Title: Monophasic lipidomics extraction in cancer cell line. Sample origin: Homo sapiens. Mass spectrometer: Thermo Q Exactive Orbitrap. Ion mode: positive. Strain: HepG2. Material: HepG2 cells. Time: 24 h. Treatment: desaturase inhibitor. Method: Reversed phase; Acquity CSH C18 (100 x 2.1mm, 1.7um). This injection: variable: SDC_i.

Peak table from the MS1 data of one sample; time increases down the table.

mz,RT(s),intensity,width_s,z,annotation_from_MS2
901.5592,34,1.8e7,6,-,
1063.3219,34,1.8e7,6,3,
1085.3346,34,1.8e7,6,3,
945.5851,34,1.8e7,6,-,
1070.6596,34,1.8e7,6,3,
1100.0099,34,1.7e7,6,3,
1092.6725,34,1.7e7,6,3,
989.6114,34,1.7e7,5,2,
964.5971,34,1.6e7,6,-,
977.1759,34,1.5e7,5,-,
1114.6855,34,1.5e7,6,3,
958.3067,34,1.4e7,5,-,
933.1495,34,1.4e7,6,-,
1122.0235,34,1.4e7,6,3,
939.4403,34,1.4e7,6,-,
939.2953,34,1.4e7,6,-,
926.7171,34,1.4e7,5,-,
970.7431,34,1.4e7,6,-,
939.5825,34,1.3e7,6,-,
983.4675,34,1.3e7,5,-,
964.4532,34,1.3e7,6,-,
945.4417,34,1.3e7,5,-,
926.8604,34,1.3e7,6,-,
1136.6985,34,1.3e7,6,3,
939.1525,34,1.3e7,6,-,
1129.3608,34,1.3e7,6,3,
920.2846,34,1.3e7,6,-,
901.7013,34,1.2e7,5,-,
851.5297,34,1.2e7,5,-,
895.2696,34,1.2e7,6,-,
952.1607,34,1.2e7,5,-,
1166.2164,34,1.2e7,6,2,
907.7057,34,1.2e7,6,-,
927.0036,34,1.2e7,5,-,
977.0324,34,1.2e7,6,-,
1144.0361,34,1.1e7,6,3,
964.3106,34,1.1e7,5,-,
996.0447,34,1.1e7,6,-,
1026.4677,34,1.1e7,5,3,
983.6086,34,1.1e7,6,-,
970.8866,34,1.1e7,6,-,
995.9010,34,1.1e7,6,-,
933.2930,34,1.1e7,5,-,
989.7548,34,1.1e7,5,-,
970.6000,34,1.0e7,6,-,
958.0214,34,1.0e7,5,-,
1158.7116,34,1.0e7,6,2,
1159.0460,34,1.0e7,6,-,
1158.8753,34,1.0e7,6,-,
1070.4945,34,1.0e7,6,3,
1002.3329,34,1.0e7,5,-,
1077.8317,34,1.0e7,5,3,
1173.5541,34,1.0e7,6,-,
996.1870,34,1.0e7,5,-,
1099.8430,34,1.0e7,6,3,
1002.1903,34,1.0e7,5,-,
964.7402,34,1.0e7,5,-,
824.2634,34,9.9e6,5,-,
889.2671,34,9.9e6,5,-,
1092.5054,34,9.8e6,6,3,
818.7604,34,9.8e6,6,-,
1048.4792,34,9.6e6,5,3,
862.7864,34,9.6e6,5,-,
840.6476,34,9.6e6,6,-,
1033.6375,34,9.3e6,5,3,
1121.8559,34,9.3e6,5,3,
976.8891,34,9.2e6,5,-,
840.7732,34,9.2e6,6,-,
977.3189,34,9.1e6,6,-,
1151.3739,34,9.1e6,6,3,
1107.1810,34,9.0e6,6,3,
913.8514,34,8.9e6,5,-,
835.1448,34,8.9e6,5,-,
846.2766,34,8.8e6,6,-,
1166.0491,34,8.7e6,5,3,
807.6273,34,8.7e6,5,-,
1014.7690,34,8.6e6,5,-,
1180.8904,34,8.5e6,6,-,
989.4684,34,8.5e6,5,-,
1002.4771,34,8.5e6,4,-,
927.1471,34,8.4e6,5,-,
939.7262,34,8.3e6,5,-,
1002.0475,34,8.2e6,5,-,
995.7575,34,8.2e6,6,-,
1008.4800,34,8.2e6,5,-,
824.1383,34,8.1e6,5,-,
964.8832,34,8.1e6,6,-,
1114.5228,34,8.1e6,6,3,
1021.0584,34,8.1e6,5,-,
1173.8883,34,8.0e6,6,-,
977.4627,34,8.0e6,5,-,
939.0100,34,8.0e6,4,-,
857.1579,34,7.9e6,5,-,
1173.3868,34,7.9e6,5,3,
846.0257,34,7.6e6,5,2,
1008.7663,34,7.5e6,6,-,
920.1385,34,7.5e6,4,-,
818.5092,34,7.5e6,5,2,
829.6411,34,7.4e6,5,-,
835.0195,34,7.3e6,5,-,
824.3889,34,7.3e6,5,-,
1015.0557,34,7.3e6,5,-,
829.7672,34,7.3e6,6,-,
1129.1938,34,7.3e6,6,3,
1188.2294,34,7.2e6,5,-,
873.7933,34,7.2e6,5,-,
868.1644,34,7.1e6,5,-,
971.1726,34,7.1e6,5,-,
958.5933,34,7.0e6,6,-,
926.4306,34,6.9e6,5,-,
1180.7243,34,6.9e6,5,3,
813.3862,34,6.9e6,6,-,
1027.4903,34,6.8e6,5,-,
1181.2257,34,6.8e6,6,-,
1166.5519,34,6.8e6,5,-,
1014.6260,34,6.7e6,5,-,
840.8977,34,6.7e6,6,-,
1021.2018,34,6.7e6,5,-,
662.9174,34,6.7e6,6,-,
983.7502,34,6.6e6,5,-,
840.5222,34,6.5e6,6,-,
774.6089,34,6.5e6,4,-,
715.1155,34,6.5e6,5,-,
1008.3369,34,6.4e6,5,-,
882.9778,34,6.4e6,5,-,
884.6748,34,6.4e6,6,-,
662.8171,34,6.4e6,5,-,
851.9046,34,6.3e6,4,-,
890.4280,34,6.3e6,3,-,
976.7461,34,6.3e6,3,-,
862.6611,34,6.3e6,5,-,
862.9118,34,6.3e6,4,-,
680.4276,34,6.3e6,6,-,
645.3069,34,6.3e6,5,-,
813.0062,34,6.3e6,5,2,
1021.3446,34,6.2e6,5,-,
868.2896,34,6.2e6,5,-,
970.4570,34,6.1e6,4,-,
1159.3791,34,6.1e6,6,-,
667.3202,34,6.1e6,5,-,
744.3550,34,6.0e6,5,-,
1151.2065,34,5.9e6,5,3,
873.5428,34,5.9e6,6,-,
829.8921,34,5.9e6,5,-,
671.7229,34,5.9e6,5,-,
658.6151,34,5.9e6,5,-,
857.0329,34,5.8e6,5,-,
754.1383,34,5.8e6,6,-,
1077.9979,35,1.8e7,6,3,
1055.9842,35,1.8e7,6,3,
1041.3084,35,1.8e7,6,3,
1019.2954,35,1.8e7,5,3,
1048.6466,35,1.7e7,6,3,
914.1380,35,1.7e7,6,-,
1026.6333,35,1.6e7,6,3,
920.5706,35,1.6e7,6,-,
1107.3479,35,1.6e7,6,3,
933.0066,35,1.5e7,6,-,
907.8491,35,1.5e7,6,-,
958.1642,35,1.5e7,6,-,
1004.6202,35,1.5e7,5,3,
913.9950,35,1.5e7,4,-,
1011.9579,35,1.5e7,5,3,
951.7315,35,1.5e7,5,-,
857.5332,35,1.4e7,6,-,
889.1238,35,1.4e7,5,-,
1063.1548,35,1.4e7,6,3,
895.5560,35,1.3e7,6,-,
895.1263,35,1.3e7,6,-,
945.7254,35,1.3e7,6,-,
997.2822,35,1.3e7,5,2,
901.4148,35,1.3e7,4,-,
895.4129,35,1.3e7,4,-,
926.5739,35,1.3e7,6,-,
932.8635,35,1.3e7,6,-,
983.3222,35,1.3e7,6,-,
914.2808,35,1.2e7,6,-,
951.8748,35,1.2e7,6,-,
971.0291,35,1.2e7,5,-,
920.4274,35,1.2e7,6,-,
907.9922,35,1.2e7,6,-,
1055.8166,35,1.2e7,5,3,
888.8373,35,1.2e7,5,-,
975.4365,35,1.2e7,5,-,
952.0182,35,1.2e7,6,-,
1041.1416,35,1.2e7,6,3,
636.4018,35,1.1e7,5,-,
785.6152,35,1.1e7,4,-,
870.1117,35,1.1e7,5,-,
945.8716,35,1.1e7,5,-,
958.4508,35,1.1e7,5,-,
876.4012,35,1.1e7,5,-,
882.6911,35,1.1e7,7,-,
983.1789,35,1.1e7,5,-,
1175.7227,35,1.1e7,5,-,
802.1259,35,1.1e7,5,-,
1033.8048,35,1.1e7,4,3,
888.9806,35,1.1e7,5,-,
982.6073,35,1.1e7,5,3,
876.5450,35,1.0e7,5,-,
807.5037,35,1.0e7,5,-,
901.8462,35,1.0e7,5,-,
863.6795,35,1.0e7,4,-,
863.8226,35,1.0e7,5,-,
1175.5209,35,1.0e7,5,-,
989.9453,35,9.9e6,5,3,
1004.4530,35,9.9e6,5,3,
882.8342,35,9.9e6,5,-,
997.6168,35,9.9e6,5,-,
975.2696,35,9.8e6,5,3,
920.7141,35,9.8e6,5,-,
1085.1679,35,9.8e6,6,3,
882.5477,35,9.7e6,5,-,
876.2582,35,9.7e6,5,-,
1019.1285,35,9.7e6,5,3,
1184.5278,35,9.7e6,4,-,
914.4250,35,9.6e6,6,-,
807.7546,35,9.6e6,5,-,
1008.6232,35,9.5e6,6,-,
796.6221,35,9.4e6,6,-,
869.9687,35,9.4e6,5,-,
989.8974,35,9.3e6,5,-,
920.8580,35,9.3e6,4,-,
968.0985,35,9.2e6,4,-,
785.4899,35,9.1e6,5,-,
908.1348,35,9.0e6,5,-,
870.2551,35,9.0e6,5,-,
1011.7907,35,8.7e6,5,3,
1175.9229,35,8.7e6,5,-,
796.7471,35,8.7e6,4,-,
813.1323,35,8.6e6,6,-,
1167.1176,35,8.5e6,5,-,
946.0153,35,8.5e6,6,-,
818.6351,35,8.4e6,6,-,
914.5674,35,8.2e6,5,-,
1149.1058,35,8.2e6,4,-,
997.1155,35,8.2e6,5,3,
802.3755,35,8.2e6,4,-,
780.1121,35,8.2e6,5,-,
932.7199,35,8.2e6,6,-,
1149.3068,35,8.1e6,5,-,
952.3048,35,8.1e6,5,-,
1184.7281,35,8.1e6,5,-,
796.4967,35,8.1e6,6,-,
851.1007,35,8.1e6,5,-,
857.2835,35,8.0e6,5,-,
838.6650,35,8.0e6,4,-,
785.7405,35,8.0e6,5,-,
990.4467,35,7.8e6,4,-,
876.6881,35,7.8e6,5,-,
863.9660,35,7.8e6,5,-,
1131.6963,35,7.8e6,4,-,
835.2701,35,7.7e6,6,-,
829.5159,35,7.6e6,6,-,
791.1188,35,7.6e6,4,-,
649.7101,35,7.6e6,4,-,
801.9999,35,7.6e6,4,-,
967.9316,35,7.6e6,5,3,
763.4771,35,7.5e6,4,-,
802.2502,35,7.5e6,5,-,
1002.6188,35,7.5e6,6,-,
667.4203,35,7.4e6,7,-,
894.9832,35,7.4e6,4,-,
1014.9126,35,7.4e6,5,-,
807.8794,35,7.4e6,5,-,
835.3953,35,7.4e6,6,-,
846.1511,35,7.3e6,5,-,
832.3748,35,7.3e6,3,-,
851.6524,35,7.3e6,6,-,
636.5005,35,7.2e6,5,-,
951.5886,35,7.2e6,6,-,
791.2438,35,7.2e6,5,-,
953.2566,35,7.1e6,4,-,
945.2970,35,7.1e6,5,-,
729.6797,35,7.0e6,6,-,
907.5626,35,7.0e6,5,-,
908.2782,35,7.0e6,5,-,
851.2428,35,6.9e6,5,-,
870.3982,35,6.8e6,5,-,
763.7282,35,6.8e6,4,-,
1114.0857,35,6.6e6,4,-,
729.7909,35,6.6e6,5,-,
960.4271,35,6.6e6,4,3,
996.3300,35,6.6e6,6,-,
824.0129,35,6.6e6,5,-,
671.8226,35,6.5e6,4,-,
982.4424,35,6.5e6,5,3,
884.5493,35,6.5e6,5,-,
654.0120,35,6.4e6,5,-,
846.4021,35,6.4e6,6,-,
632.3999,35,6.4e6,6,-,
957.8782,35,6.4e6,5,-,
1140.7024,35,6.4e6,4,-,
933.4363,35,6.3e6,5,-,
869.8259,35,6.2e6,4,-,
656.4140,35,6.1e6,6,-,
1052.6494,35,6.1e6,5,-,
649.8101,35,6.1e6,5,-,
844.9543,35,6.1e6,4,-,
901.2718,35,6.0e6,4,-,
1158.3120,35,6.0e6,5,-,
818.8852,35,5.9e6,6,-,
857.3902,35,5.9e6,4,-,
719.8955,35,5.8e6,4,-,
700.3274,35,5.8e6,5,-,
744.4661,35,5.8e6,5,-,
960.5938,36,8.5e6,5,-,
1157.9106,36,8.0e6,4,-,
953.4229,36,7.6e6,4,-,
1131.4947,36,7.5e6,4,-,
1193.3327,36,6.9e6,4,-,
863.5365,36,6.4e6,5,-,
1140.5008,36,6.2e6,4,-,
258.1100,38,1.6e8,3,1,
314.7799,40,6.9e6,3,-,
330.0737,41,8.0e6,9,1,
280.0926,42,9.6e7,4,1,C8H20NO6P [M+Na]+
296.0666,42,5.2e7,3,-,C8H20NO6P [M+K]+
348.0803,42,2.2e7,3,-,C16H15FN3O3S+
374.0377,43,1.3e7,5,1,
352.0558,43,7.7e6,6,1,
260.0275,43,5.8e6,6,-,
242.9261,44,7.2e6,5,-,
428.0692,51,7.2e7,7,1,
817.1751,52,7.7e6,5,1,
390.1132,54,3.1e7,9,1,
477.2182,56,1.1e7,10,1,
491.2337,56,7.7e6,9,-,
435.2146,57,6.4e6,8,1,
282.2793,98,6.7e6,7,1,C18H36NO+
400.3421,112,7.5e6,8,1,CAR 16:0; C23H45NO4 [M+H]+
496.3400,114,1.3e8,8,1,LPC 16:0; C24H50NO7P [M+H]+
454.2932,119,1.2e7,7,1,LPE 16:0; C21H44NO7P [M+H]+
522.3559,122,2.7e7,8,1,LPC 18:1; C26H52NO7P [M+H]+
480.3094,128,1.0e7,8,1,LPE 18:1; C23H46NO7P [M+H]+
269.0997,134,1.0e7,7,1,
428.3738,167,6.1e6,7,1,
524.3718,170,4.6e7,7,1,LPC 18:0; C26H54NO7P [M+H]+
482.3248,177,2.7e7,7,1,
417.3368,237,1.1e7,6,1,Tigogenin; C27H44O3 [M+H]+
367.3362,272,9.0e6,5,1,
391.2844,279,9.5e7,5,1,
478.3892,279,2.5e7,5,1,
413.2661,279,2.1e7,5,1,
492.4047,279,1.1e7,5,1,
803.5432,279,8.7e6,3,1,
338.3419,324,9.3e6,5,1,
1006.6630,331,6.7e6,3,1,
934.6416,347,6.9e6,3,1,
1169.7172,379,1.0e7,4,1,
838.5597,385,5.8e6,8,1,C46H81NO10P+
675.5435,390,1.1e8,5,1,C37H75N2O6P [M+H]+
778.5372,395,1.5e7,5,1,C44H76NO8P [M+H]+
728.5215,395,7.0e6,5,1,
678.5066,397,3.0e8,5,1,C36H72NO8P [M+H]+
701.5580,400,9.0e7,4,1,C39H78N2O6P+
900.5586,400,2.4e7,4,1,PI 38:6; C47H79O13P [M+NH4]+
905.5137,400,9.1e6,4,1,C47H79NaO13P+
804.5527,403,1.2e7,12,1,C46H78NO8P [M+H]+
854.5684,404,6.0e6,5,1,
279.1591,406,1.5e7,325,1,C16H23O4+
926.5743,406,8.4e6,5,1,PI 40:7; C49H81O13P [M+NH4]+
808.5113,409,3.1e7,4,1,PS 38:6; C44H74NO10P [M+H]+
830.4929,409,6.1e6,4,1,C44H74NNaO10P+
736.4900,410,9.5e6,4,1,PE 36:6; C41H70NO8P [M+H]+
754.5368,410,2.5e7,5,1,
677.5590,413,3.3e7,5,1,
728.5211,414,1.6e7,5,1,C40H75NO8P+
704.5221,414,2.6e8,6,1,C38H74NO8P [M+H]+
876.5582,414,3.1e7,4,1,
834.5267,414,2.5e7,6,1,
881.5133,414,9.8e6,4,1,
599.5029,414,9.0e6,4,1,
859.5315,414,6.3e6,4,1,
692.5227,417,2.5e7,5,1,
762.5055,417,1.5e7,5,1,C43H73NO8P+
830.5682,417,1.1e7,10,1,
902.5742,420,3.0e7,6,1,PI 38:5; C47H81O13P [M+NH4]+
907.5292,420,9.7e6,7,1,C47H81O13P [M+Na]+
625.5186,421,6.3e6,7,1,
730.5374,422,2.5e8,7,1,C40H77NO8P+
689.5592,422,1.8e8,5,1,
784.5114,423,1.7e7,5,1,PS 36:4; C42H74NO10P [M+H]+
856.5837,423,6.3e6,5,1,PC 42:9; C50H82NO8P [M+H]+
792.5525,425,7.3e6,5,1,
712.4910,426,8.2e6,5,1,
385.3461,426,7.6e6,5,1,
692.5226,428,1.1e8,5,1,C37H74NO8P [M+H]+
704.5221,428,8.5e7,5,1,C38H74NO8P [M+H]+
734.4960,428,2.0e7,6,1,PS 32:1; C38H72NO10P [M+H]+
810.5268,429,1.2e7,7,1,PS 38:5; C44H76NO10P [M+H]+
780.5527,431,2.4e8,4,1,
738.5061,433,2.0e7,4,1,
719.5695,434,1.2e7,5,1,C39H79N2O7P [M+H]+
760.5126,434,1.0e7,8,1,PS 34:2; C40H74NO10P [M+H]+
806.5684,438,5.3e7,7,1,
878.5747,438,1.3e7,9,1,PI 36:3; C45H81O13P [M+NH4]+
688.4916,438,6.1e6,6,-,
822.5271,438,6.0e6,6,1,PS 39:6; C45H76NO10P [M+H]+
768.5529,440,1.2e7,5,1,
